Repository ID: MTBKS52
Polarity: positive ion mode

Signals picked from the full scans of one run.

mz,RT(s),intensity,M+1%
449.176,205,6.1e1,-
444.227,205,4.9e1,-
130.970,205,3.9e1,-
141.962,206,6.1e1,-
111.022,207,2.7e1,-
303.151,207,1.8e1,-
581.162,208,2.0e1,-
130.968,209,4.5e1,-
262.116,209,3.0e1,-
265.162,209,2.1e1,-
158.967,210,7.5e1,-
583.176,210,6.1e1,-
614.367,210,2.1e1,-
374.233,210,4.4e1,-
612.179,211,7.2e1,-
259.114,211,4.7e1,-
186.962,211,1.9e1,-
158.005,212,1.8e1,-
457.117,212,8.8e1,-
334.045,213,5.2e1,-
127.077,213,4.6e1,-
342.180,213,3.1e1,-
128.956,214,3.3e1,-
295.132,215,5.0e1,-
245.192,215,2.9e1,-
158.003,215,1.9e1,-
293.121,215,5.6e1,-
619.117,216,3.0e1,-
607.614,216,8.0e1,-
597.160,216,6.4e1,-
683.095,216,1.8e1,-
603.140,217,5.4e1,-
680.075,217,4.6e1,-
427.165,217,4.6e1,-
609.112,217,3.6e1,-
1795.411,217,3.5e1,-
580.769,217,3.1e1,-
338.549,217,1.8e1,-
295.173,219,6.7e1,-
444.223,220,6.4e1,-
